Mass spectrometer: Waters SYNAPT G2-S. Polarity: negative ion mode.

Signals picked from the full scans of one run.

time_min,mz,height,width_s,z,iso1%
8.42,333.207,3.9e3,5,-,-
8.42,483.275,3.3e3,9,1,36
8.42,401.194,3.0e3,4,-,-
8.42,689.288,7.1e2,17,-,-
8.45,263.168,2.2e3,17,-,-
8.45,393.138,1.3e3,60,-,-
8.45,185.576,7.7e2,35,-,-
8.45,545.273,4.9e2,6,-,-
8.45,741.526,4.6e2,7,-,-
8.47,295.158,4.0e3,6,-,-
8.47,267.114,3.7e3,6,-,-
8.47,515.299,2.0e3,5,-,-
8.47,334.207,1.5e3,5,-,-
8.47,317.175,1.4e3,23,-,-
8.47,636.251,1.4e3,8,-,-
8.47,199.090,1.4e3,85,-,-
8.47,467.241,1.2e3,5,-,-
8.47,327.217,9.8e2,6,-,-
8.47,248.961,6.5e2,19,-,-
8.47,785.371,5.6e2,20,-,-
8.47,168.989,4.5e2,11,-,-
8.48,635.278,1.9e3,5,-,-
8.48,307.194,1.8e3,10,-,-
8.48,639.222,1.7e3,4,-,-
8.48,407.153,1.3e3,48,-,-
8.48,437.305,1.1e3,4,-,-
8.48,557.267,9.6e2,6,-,-
8.48,599.227,9.3e2,4,-,-
8.48,556.267,7.7e2,7,-,-
8.48,247.135,4.8e2,10,-,-
8.50,513.288,4.0e3,6,1,31
8.50,704.238,1.1e3,11,-,-
8.50,192.584,8.5e2,46,-,-
8.50,535.270,7.5e2,9,-,-
8.50,612.328,6.9e2,19,-,-
8.50,808.506,6.6e2,19,-,-
8.50,647.362,5.4e2,5,-,-
8.50,165.979,4.7e2,11,-,-
8.50,947.503,4.3e2,5,-,-
8.52,293.178,2.5e3,7,-,-
8.52,405.065,1.7e3,5,-,-
8.52,532.267,9.3e2,11,-,-
8.52,541.314,7.9e2,7,-,-
8.52,660.254,7.1e2,40,-,-
8.52,637.261,6.8e2,13,-,-
8.52,741.382,4.7e2,6,-,-
8.52,855.499,4.5e2,6,-,-
8.54,455.240,2.7e3,4,-,-
8.54,594.278,1.0e3,53,-,-
8.54,631.349,8.6e2,5,-,-
8.54,815.382,8.3e2,17,-,-
8.54,788.414,7.2e2,4,-,-
8.54,596.322,6.5e2,13,-,-
8.55,185.075,3.2e3,68,-,-
8.55,643.287,2.3e3,5,-,-
8.55,526.255,2.2e3,4,-,-
8.55,663.271,8.2e2,9,-,-
8.55,291.163,5.2e2,5,-,-
8.55,130.966,5.0e2,10,-,-
8.55,728.557,4.7e2,18,-,-
8.57,192.082,3.3e3,74,-,-
8.57,540.272,2.6e3,10,1,36
8.57,687.275,2.2e3,4,-,-
8.57,305.177,2.1e3,5,-,-
8.57,455.279,7.2e2,15,-,-
8.57,274.885,7.1e2,19,-,-
8.57,626.217,6.1e2,6,-,-
8.57,317.639,5.6e2,25,-,-
8.57,688.547,5.5e2,19,-,-
8.57,505.253,5.3e2,6,-,-
8.59,607.285,3.8e3,5,-,-
8.59,339.184,2.6e3,5,-,-
8.59,315.119,2.1e3,6,-,-
8.59,309.153,9.2e2,22,-,-
8.59,602.206,5.7e2,21,-,-
8.59,664.194,4.8e2,11,-,-
8.60,279.233,1.1e3,17,-,-
8.60,797.369,7.1e2,36,-,-
8.60,803.626,6.5e2,18,-,-
8.60,206.898,5.0e2,18,-,-
8.63,381.226,2.8e3,6,-,-
8.63,365.139,1.8e3,11,-,-
8.63,339.074,9.0e2,5,-,-
8.63,437.069,8.9e2,7,-,-
8.63,792.556,6.0e2,13,-,-
8.63,870.544,6.0e2,31,-,-
8.63,866.461,5.8e2,27,-,-
8.63,329.248,5.0e2,9,-,-
8.65,511.278,4.0e3,6,1,36
8.65,555.329,3.0e3,3,-,-
8.65,385.172,2.1e3,70,1,20
8.65,463.303,1.8e3,6,-,-
8.65,967.531,1.2e3,15,1,50
8.65,595.246,1.1e3,6,-,-
8.65,631.306,9.3e2,11,1,60
8.65,331.191,8.7e2,45,-,-
8.65,622.309,7.5e2,5,-,-
8.65,880.601,5.2e2,25,-,-
8.65,873.548,4.9e2,17,-,-
8.65,186.074,4.9e2,17,-,-
8.65,846.675,4.6e2,11,-,-
8.67,527.259,2.7e3,6,-,-
8.67,389.197,2.3e3,7,-,-
8.67,439.245,2.1e3,10,-,-
8.67,383.210,2.0e3,5,-,-
8.67,531.202,1.6e3,4,-,-
8.67,469.295,1.2e3,6,-,-
8.67,447.310,1.2e3,8,-,-
8.67,379.211,8.2e2,81,-,-
8.67,494.287,8.0e2,8,-,-
8.67,599.190,6.5e2,8,-,-
8.67,850.484,5.5e2,11,-,-
8.69,288.619,2.0e3,20,2,35
8.69,741.522,5.1e2,5,-,-
8.69,755.360,4.4e2,15,-,-
8.70,277.144,2.5e3,6,-,-
8.70,877.503,1.1e3,15,-,-
8.70,233.155,1.0e3,5,-,-
8.70,543.288,8.9e2,13,-,-
8.70,205.159,8.6e2,4,-,-
8.70,540.331,7.9e2,41,-,-
8.70,1026.463,7.9e2,27,-,-
8.70,904.525,7.2e2,27,-,-
8.70,256.847,6.0e2,20,-,-
8.70,745.500,4.3e2,7,-,-
8.72,567.292,3.0e3,5,-,-
8.72,481.256,2.9e3,6,1,25
8.72,251.129,2.1e3,5,-,-
8.72,403.248,1.7e3,4,-,-
8.72,811.529,7.7e2,32,-,-
8.72,656.313,6.6e2,23,-,-
8.72,423.287,6.6e2,4,-,-
8.72,832.508,6.2e2,16,-,-
8.72,767.362,5.8e2,6,-,-
8.72,618.210,4.4e2,21,-,-
8.74,566.249,1.5e3,10,-,-
8.74,99.926,1.4e3,99,-,-
8.74,565.331,8.3e2,35,-,-
8.74,541.260,6.0e2,5,-,-
8.74,193.082,5.7e2,21,-,-
8.74,773.584,4.5e2,15,-,-
8.75,449.327,2.2e3,5,-,-
8.75,524.301,1.8e3,50,-,-
8.75,117.929,1.4e3,95,-,-
8.75,319.194,8.3e2,16,-,-
8.75,741.343,7.8e2,23,-,-
8.75,772.639,6.1e2,25,-,-
8.75,929.604,5.9e2,11,-,-
8.77,348.222,1.0e3,6,-,-
8.77,711.335,9.7e2,33,-,-
8.77,657.320,6.5e2,16,-,-
8.77,590.342,5.3e2,24,-,-
8.79,362.162,1.2e3,17,-,-
8.79,79.957,1.1e3,33,-,-
8.79,673.318,8.8e2,23,-,-
8.79,798.654,7.2e2,51,-,-
8.79,685.321,7.1e2,17,-,-
8.79,807.501,6.9e2,11,-,-
8.79,924.496,4.8e2,19,-,-
8.82,280.184,3.4e3,15,-,-
8.82,725.350,3.2e3,16,1,44
8.82,377.109,2.3e3,12,1,28
8.82,541.312,2.0e3,5,-,-
8.82,800.449,1.7e3,13,1,56
8.82,1185.718,1.2e3,13,1,70
8.82,1062.772,9.5e2,22,-,-
8.82,820.510,9.2e2,23,-,-
8.82,628.232,6.1e2,27,-,-
8.82,952.542,6.0e2,9,-,-
8.82,530.323,5.7e2,10,-,-
8.82,320.234,5.3e2,23,-,-
8.83,778.465,1.2e3,15,1,61
8.83,596.296,9.5e2,10,-,-
8.83,1034.741,8.7e2,19,-,-
8.83,481.146,7.6e2,9,-,-
8.83,688.546,5.9e2,25,-,-
8.83,825.545,5.4e2,7,-,-
8.83,579.220,5.4e2,31,-,-
8.83,751.544,5.4e2,6,-,-
8.85,434.236,3.9e3,4,-,-
8.85,588.329,2.3e3,43,-,-
8.85,305.124,1.3e3,26,-,-
8.85,413.159,7.1e2,9,-,-
8.85,716.575,6.8e2,29,-,-
8.85,999.526,6.4e2,12,-,-
8.87,517.256,1.8e3,9,1,37
8.87,655.308,1.5e3,23,-,-
8.87,504.271,1.2e3,12,-,-
8.87,1036.754,8.7e2,15,-,-
8.87,824.449,7.8e2,14,-,-
8.87,541.258,6.9e2,10,-,-
8.87,812.537,6.5e2,37,-,-
8.87,873.421,5.8e2,6,-,-
8.89,670.327,1.7e3,9,-,-
8.89,623.258,1.4e3,8,-,-
8.89,687.335,1.4e3,38,-,-
8.89,776.560,1.3e3,8,-,-
8.89,852.567,1.0e3,34,-,-
8.89,475.260,9.7e2,7,-,-
8.89,538.313,6.3e2,31,-,-
